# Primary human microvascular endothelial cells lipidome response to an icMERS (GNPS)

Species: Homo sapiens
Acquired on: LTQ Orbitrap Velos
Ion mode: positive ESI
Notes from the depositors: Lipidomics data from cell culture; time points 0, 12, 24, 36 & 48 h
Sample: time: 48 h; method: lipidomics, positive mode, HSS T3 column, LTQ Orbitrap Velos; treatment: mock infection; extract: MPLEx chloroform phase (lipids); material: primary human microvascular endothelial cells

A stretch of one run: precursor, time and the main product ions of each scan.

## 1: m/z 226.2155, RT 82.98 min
> 50 %: 180.221,166.141,100.105 | 10–50 %: 209.194,140.162,58.075,168.126,192.223,186.065,113.102 | ≤ 10 %: 153.132,194.194,163.100,150.115,127.153,156.165,173.217,69.049

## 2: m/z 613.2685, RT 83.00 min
> 50 %: 596.180 | 10–50 %: 239.225,594.985,340.132 | ≤ 10 %: 578.569,264.274,358.198,553.561,357.191,555.338,557.593,427.295,528.498,355.213,123.074,539.349,367.430,485.342

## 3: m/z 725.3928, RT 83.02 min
> 50 %: 608.763,666.557,351.388 | 10–50 %: 707.952,364.381,708.575,580.748,365.254,340.038,627.616,333.377,667.608 | ≤ 10 %: 362.218,706.802,582.498,385.355,361.216,640.552

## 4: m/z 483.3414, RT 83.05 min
> 50 %: 465.367,466.438,329.368,464.690 | 10–50 %: 283.355,399.282,344.254,343.276,220.102,461.375,424.142,424.969,397.990,214.219,467.382,423.461,422.853,227.268

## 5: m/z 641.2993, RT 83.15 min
> 50 %: 624.424,267.309,623.780 | 10–50 %: 340.082 | ≤ 10 %: 581.530,524.570,622.400,583.204,566.796,580.745,394.790,355.302,488.668,552.523,578.796,510.573,352.418,323.297

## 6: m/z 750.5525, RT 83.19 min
> 50 %: 390.277 | 10–50 %: 364.260,732.641,361.267,387.388,565.828,687.362 | ≤ 10 %: 733.614,723.765,356.419,562.372,183.914,483.296,185.124,661.266,365.258,470.415,472.257

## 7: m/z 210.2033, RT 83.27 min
> 50 %: 192.076,150.097 | 10–50 %: 168.162,194.013,167.197,149.109 | ≤ 10 %: 100.894,170.132,207.213,168.864,126.060,140.127,187.091,135.128,63.002,143.999,171.925,95.054

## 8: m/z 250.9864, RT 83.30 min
> 50 %: 241.987,250.987 | 10–50 %: 223.976 | ≤ 10 %: 176.052,167.993,233.115,152.973,190.158,180.859,130.170,116.085,91.059

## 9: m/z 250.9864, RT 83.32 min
> 50 %: 233.185 | 10–50 %: 123.100,176.226,207.157 | ≤ 10 %: 181.009,149.052,191.093,194.178,222.019,223.179,58.965,136.178,134.137,187.225,180.231,151.169,167.960,141.106

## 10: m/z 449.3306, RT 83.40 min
> 50 %: 291.204,141.130,290.181 | 10–50 %: 142.136,289.114,309.227,308.301,143.167,307.338 | ≤ 10 %: 391.302,432.437,349.280,151.116,393.182,433.102,413.419,446.363,390.189

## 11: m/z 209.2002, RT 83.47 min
> 50 %: 149.024,190.998,167.016 | ≤ 10 %: 139.173,181.224

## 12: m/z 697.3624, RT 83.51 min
> 50 %: 323.385,680.476 | 10–50 %: 580.782,679.781,305.340,339.943 | ≤ 10 %: 311.329,678.900,661.103,552.776,619.620,650.891,399.332,573.655,599.523,384.273,637.673,686.224

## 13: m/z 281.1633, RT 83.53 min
> 50 %: 150.026,151.027,149.022 | 10–50 %: 264.241,163.167

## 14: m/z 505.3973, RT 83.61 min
> 50 %: 487.545,447.300,488.373,475.884,497.059 | 10–50 %: 374.385,445.364,379.435,471.197,289.340,478.777,420.777,440.212,330.820,393.372,250.183,272.317,367.776

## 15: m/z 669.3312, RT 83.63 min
> 50 %: 652.432,295.296 | 10–50 %: 552.802,651.764,339.910 | ≤ 10 %: 660.635,311.377,436.110,650.664,620.772,534.856,552.107,283.341,538.789,123.091,582.737,633.627,514.603

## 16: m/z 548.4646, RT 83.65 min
> 50 %: 540.691,531.470,530.484,502.674,490.249 | 10–50 %: 418.349,488.518,313.295,491.245,233.223,489.266,264.322,275.094,405.357,457.450,312.336,379.108,210.976

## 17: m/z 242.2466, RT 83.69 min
> 50 %: 182.052,143.174,183.101 | 10–50 %: 156.129,224.083,225.264,181.155,198.130,124.055 | ≤ 10 %: 201.197,207.012,197.229,202.211,145.115

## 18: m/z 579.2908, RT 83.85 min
> 50 %: 301.117 | 10–50 %: 562.676 | ≤ 10 %: 561.257,570.889,296.260,571.532,520.341,239.285,563.865,519.436

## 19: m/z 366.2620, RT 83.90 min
> 50 %: 322.335,309.081 | 10–50 %: 340.181,207.263,221.166,306.987,308.131,282.036,88.109,350.288,174.100,239.181,306.291,238.271,265.217,325.150,281.303,266.768

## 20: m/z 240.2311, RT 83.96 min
> 50 %: 181.094,180.204,182.194,194.159 | 10–50 %: 206.194,154.152,86.123,151.055,198.139,123.151,195.238,125.168 | ≤ 10 %: 208.132,213.065,179.029,196.032,170.011,200.010

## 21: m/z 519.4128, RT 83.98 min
> 50 %: 459.236,501.888,445.434,500.972 | 10–50 %: 461.269,496.770,387.293,435.391,513.411,379.325,503.351,357.405,385.027,137.173,473.958,203.070,305.275,404.367

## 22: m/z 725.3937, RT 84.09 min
> 50 %: 608.756,666.701,351.314 | 10–50 %: 707.694,364.331,708.569,340.130,365.363,594.801,362.375 | ≤ 10 %: 667.630,717.289,607.833,627.701,580.744,609.675,273.784,361.444

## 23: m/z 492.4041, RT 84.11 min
> 50 %: 447.410,474.473,435.267 | 10–50 %: 475.424,433.119,249.301,456.391,434.247,411.314,407.206,366.189,483.419,432.177,256.001,119.039,136.939,322.261,337.360

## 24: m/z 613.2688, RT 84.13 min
> 50 %: 596.200 | 10–50 %: 239.264,340.089 | ≤ 10 %: 356.239,357.094,358.180,555.914,339.281,359.324,221.242,604.658,283.745,539.480,553.627,417.945,495.362,528.590,511.729

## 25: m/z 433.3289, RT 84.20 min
> 50 %: 275.094,289.149,141.123,127.117 | 10–50 %: 85.115,307.232,293.243,149.008,320.967 | ≤ 10 %: 322.921,286.832,375.275,154.182,167.177,416.414,397.425,322.108,345.189

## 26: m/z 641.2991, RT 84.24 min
> 50 %: 624.126 | 10–50 %: 267.312,340.076 | ≤ 10 %: 622.423,524.742,283.323,581.502,354.900,368.110,247.020,585.448,319.273,567.334,511.406,331.305,538.588,497.445,453.418

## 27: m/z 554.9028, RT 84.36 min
> 50 %: 537.761 | 10–50 %: 536.596,538.561 | ≤ 10 %: 469.417,470.440,458.547,296.365,498.438,298.325,247.270,519.308

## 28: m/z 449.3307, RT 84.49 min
> 50 %: 141.150,290.114,291.180 | 10–50 %: 289.073,309.296,308.359,143.149 | ≤ 10 %: 432.447,149.123,307.285,408.247,438.055,150.056,291.822,369.391,389.383,151.180,300.351

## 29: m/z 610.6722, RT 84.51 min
> 50 %: 355.004,591.702,592.733 | 10–50 %: 356.073,593.734 | ≤ 10 %: 577.130,371.147

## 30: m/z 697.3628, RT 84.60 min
> 50 %: 323.299,680.370 | 10–50 %: 340.003,580.705,679.601,311.376 | ≤ 10 %: 566.625,552.649,638.466,305.285,678.616,312.324,535.512,578.379,553.259,599.538,496.425,662.601

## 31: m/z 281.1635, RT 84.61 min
> 50 %: 151.028,150.026,149.023 | 10–50 %: 173.938,239.961,92.011,111.039,96.934

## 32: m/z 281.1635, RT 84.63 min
> 50 %: 207.046 | 10–50 %: 206.081,204.994,263.246,150.084,151.057 | ≤ 10 %: 264.232,149.070,245.261,221.202,223.239,197.074,238.985,265.150,168.205,246.271,83.118,227.211

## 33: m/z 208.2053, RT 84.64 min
> 50 %: 208.208 | 10–50 %: 149.075,191.139 | ≤ 10 %: 163.041,153.150,179.129,56.929,168.048,167.120

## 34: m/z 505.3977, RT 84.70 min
> 50 %: 420.162,445.537,488.360,281.183,469.281 | 10–50 %: 193.169,393.402,425.677,409.717,416.943,459.479,411.678,471.029,449.423,478.311,455.351,261.913,407.757

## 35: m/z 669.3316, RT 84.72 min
> 50 %: 652.244 | 10–50 %: 340.036,651.323,552.705,277.321 | ≤ 10 %: 436.021,625.481,652.844,283.210,550.844,533.199,611.185,195.119,309.266,312.220,626.681,538.800,473.351

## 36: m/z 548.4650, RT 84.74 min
> 50 %: 531.456,530.524 | 10–50 %: 490.273,540.032,454.210,463.232,418.392,313.270,493.416,408.079,491.367,503.504 | ≤ 10 %: 537.208,299.123,179.120,540.928,311.136,475.555

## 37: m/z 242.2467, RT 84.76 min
> 50 %: 184.179,182.061 | 10–50 %: 196.234,143.103,183.048,200.100,224.014 | ≤ 10 %: 157.191,225.152,197.149,160.043,168.992,214.269,170.139,141.147,57.909,201.049,185.119

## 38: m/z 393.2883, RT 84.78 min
> 50 %: 376.336 | 10–50 %: 281.142,280.183,149.046,150.042,151.084 | ≤ 10 %: 113.152,167.096,335.181,333.176,377.165,115.133,169.043,357.422,168.139,384.284,137.167,361.697

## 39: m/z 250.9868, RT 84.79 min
> 50 %: 250.987,241.987 | 10–50 %: 223.976 | ≤ 10 %: 176.051,233.114,152.143,101.919,201.913,233.015,106.045

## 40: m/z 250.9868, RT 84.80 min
> 50 %: 191.079,209.113,180.223,176.088,125.095,123.019 | 10–50 %: 193.012,175.109,218.211,205.068,109.087,131.056,119.993,179.160,169.178,205.916,135.165,178.174

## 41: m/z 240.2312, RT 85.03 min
> 50 %: 194.127,181.149,182.071 | 10–50 %: 223.201,180.199,222.196,206.186,154.158,183.187,141.178,179.155,169.156,199.973 | ≤ 10 %: 195.162,153.141,113.079,125.038,137.151

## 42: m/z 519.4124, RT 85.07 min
> 50 %: 501.330,502.523,461.327 | 10–50 %: 459.262,317.363,393.446,369.693,435.290,359.265,273.695,237.247,239.178,492.521,144.095,328.689,111.069,297.280,448.523

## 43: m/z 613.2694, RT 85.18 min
> 50 %: 596.106 | 10–50 %: 239.245,340.027 | ≤ 10 %: 594.793,357.133,528.164,496.605,358.301,356.255,483.133,427.332,553.141,376.445,557.337,571.269,325.083,555.681,250.156

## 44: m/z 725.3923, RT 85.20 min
> 50 %: 608.767,351.293,666.581,708.348 | 10–50 %: 364.196,340.014,707.272,365.289,627.623 | ≤ 10 %: 717.340,667.543,690.391,601.714,665.464,580.790,361.299,609.474,696.696

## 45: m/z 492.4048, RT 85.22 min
> 50 %: 474.482,447.381 | 10–50 %: 434.423,475.401,484.009,432.291,270.240,418.134,435.885,465.543,212.061,141.165,476.321 | ≤ 10 %: 176.088,415.979,457.257,330.920,458.320

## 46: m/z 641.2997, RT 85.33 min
> 50 %: 624.128 | 10–50 %: 267.231,339.965,622.787 | ≤ 10 %: 584.267,583.607,454.474,329.187,283.252,567.038,352.662,504.782,524.562,509.542,434.392,385.701,581.284,249.184

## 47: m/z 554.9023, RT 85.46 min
> 50 %: 297.335,536.603 | 10–50 %: 298.337,296.330,270.830,139.106,504.057 | ≤ 10 %: 293.993,262.751,262.770

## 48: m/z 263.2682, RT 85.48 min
> 50 %: 132.138 | ≤ 10 %: 245.223,95.085,141.891,252.990,259.728,233.745,234.794

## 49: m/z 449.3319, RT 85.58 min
> 50 %: 290.172,141.085,291.191,142.107 | 10–50 %: 289.178,85.122,99.034,309.267,308.197,100.135,86.078,431.418 | ≤ 10 %: 432.378,143.150,149.057,391.262,281.228,375.694

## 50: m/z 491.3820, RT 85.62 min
> 50 %: 473.535 | 10–50 %: 270.341,474.301,435.430,431.457,455.445,433.465,482.842,404.846,451.943,448.692,483.706,336.326,305.381,323.227,476.963,267.307,125.125

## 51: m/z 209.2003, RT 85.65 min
> 50 %: 149.044,191.000,167.027 | ≤ 10 %: 139.113,166.093,181.087

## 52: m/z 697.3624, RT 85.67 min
> 50 %: 323.380,680.313 | 10–50 %: 339.996,679.084,580.527 | ≤ 10 %: 311.330,573.508,639.546,638.541,552.811,566.862,396.410,612.252,641.622,438.461,577.303,369.283,551.623

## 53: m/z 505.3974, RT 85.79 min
> 50 %: 497.196,447.154,487.587 | 10–50 %: 488.554,305.300,195.028,420.219,460.483,355.297,417.430,207.252,163.187,433.197,147.163,339.297,407.967,282.267,470.204

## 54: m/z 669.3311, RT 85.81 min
> 50 %: 652.388,295.334 | 10–50 %: 651.621,552.643,340.042 | ≤ 10 %: 650.585,311.311,436.054,548.032,609.649,545.688,566.981,385.688,581.607,316.907,593.360,367.322,582.246

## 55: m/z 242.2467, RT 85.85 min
> 50 %: 184.152,182.062,196.195 | 10–50 %: 225.244,183.056,207.123,206.135 | ≤ 10 %: 181.088,141.101,130.094,197.076,169.181,200.032,179.130,71.064,99.091,166.161,226.077

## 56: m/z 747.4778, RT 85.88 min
> 50 %: 184.073 | 10–50 %: 747.486,469.328,185.076 | ≤ 10 %: 360.794,606.544,465.534,542.785,436.789,274.925,349.911,598.385,94.012,323.993,115.059

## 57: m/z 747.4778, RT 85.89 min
> 50 %: 469.337 | 10–50 %: 301.218,606.645 | ≤ 10 %: 729.712,184.062,730.810,704.732,470.216,689.713,687.625,623.609,649.555,703.536,619.530,377.771,662.440,599.381,659.612

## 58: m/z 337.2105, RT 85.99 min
> 50 %: 319.250 | 10–50 %: 278.889,293.312,175.137,224.265,321.263,271.258,245.271 | ≤ 10 %: 238.284,139.157,228.178,320.374,105.141,93.105,333.011,205.100,129.060,267.198

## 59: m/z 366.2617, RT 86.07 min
> 50 %: 366.267,197.058,321.300 | 10–50 %: 322.318,238.173,307.278,362.770

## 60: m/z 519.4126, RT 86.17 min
> 50 %: 459.344,393.275,463.845,435.068,460.343 | 10–50 %: 461.264,379.372,434.132,505.193,334.374,446.513,407.329,285.349,253.179,222.887,199.231,255.201,185.178

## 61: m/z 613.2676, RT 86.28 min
> 50 %: 596.132 | 10–50 %: 239.281,595.108,340.052,555.441 | ≤ 10 %: 357.195,358.137,594.150,604.364,554.802,553.271,265.235,528.417,525.334,371.113,512.964,556.295,255.253

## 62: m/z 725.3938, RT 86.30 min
> 50 %: 708.181,608.780,666.634,351.356 | 10–50 %: 364.298,365.223,627.571,340.069,594.796,707.006 | ≤ 10 %: 640.393,667.606,665.516,607.669,523.144,577.345,709.158,591.505

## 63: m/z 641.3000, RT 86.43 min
> 50 %: 624.084 | 10–50 %: 267.182,340.118,622.629 | ≤ 10 %: 283.284,524.807,191.055,624.733,249.211,342.404,167.153,399.294,362.166,341.355,467.339,538.590,581.317,151.036

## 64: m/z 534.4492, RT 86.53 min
> 50 %: 516.432,517.477,474.190,518.543 | 10–50 %: 447.424,491.492,441.843,403.245,414.280,366.339,476.112,438.417,507.539

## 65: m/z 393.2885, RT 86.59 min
> 50 %: 376.309 | 10–50 %: 281.214,375.385,149.062 | ≤ 10 %: 150.111,150.971,280.169,71.039,279.122,263.182,333.198,335.055,262.165,239.190,352.289,293.935,165.126,334.121

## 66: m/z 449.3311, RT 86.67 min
> 50 %: 291.224,290.167,141.119,142.106 | 10–50 %: 143.147,309.224,289.170,308.070,99.070 | ≤ 10 %: 431.387,432.174,312.871,149.007,153.077,391.356,370.123,376.419,317.913

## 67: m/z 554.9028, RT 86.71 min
> 50 %: 537.766 | 10–50 %: 536.500,470.457 | ≤ 10 %: 297.320,469.705,495.310,325.133,497.183,396.314,496.344,538.394,271.271,227.185,545.083,415.440,353.381,478.561,533.066

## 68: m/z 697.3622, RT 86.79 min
> 50 %: 323.367,680.461 | 10–50 %: 679.779,339.926,580.784,678.806,311.353,552.725 | ≤ 10 %: 566.751,637.478,639.554,579.373,559.424,540.182,509.197,314.191,577.643,193.010

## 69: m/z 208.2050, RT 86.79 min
> 50 %: 208.205 | ≤ 10 %: 182.190

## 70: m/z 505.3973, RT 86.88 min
> 50 %: 487.513,447.489 | 10–50 %: 488.385,497.119,420.132,489.111,446.508,469.424,445.130,421.175,461.285,315.218,249.163,263.302,431.371,196.120,329.271,393.119

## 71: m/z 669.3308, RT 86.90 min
> 50 %: 652.272 | 10–50 %: 552.787,339.984 | ≤ 10 %: 436.056,650.808,277.282,311.279,584.716,255.223,606.851,626.051,398.300,613.319,611.753,426.449,653.016,139.179,289.266

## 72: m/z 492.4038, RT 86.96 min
> 50 %: 447.423,474.447,475.460 | 10–50 %: 451.703,436.388,357.227,358.031,241.217,431.297,456.194,191.023,387.947,341.149,285.337,425.970,404.279,435.408,483.956

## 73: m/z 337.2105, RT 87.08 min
> 50 %: 319.318,263.228 | 10–50 %: 320.362,255.173,193.177,151.092,177.131,238.198,265.326,246.078,279.048,309.174,221.108 | ≤ 10 %: 137.177,301.105,253.042,85.088,216.166

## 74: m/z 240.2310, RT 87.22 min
> 50 %: 181.176,182.069,180.200 | 10–50 %: 141.143,168.212,223.245,123.137,169.081,198.198 | ≤ 10 %: 152.140,207.209,139.151,170.168,206.230,237.158,198.962,151.128,153.083
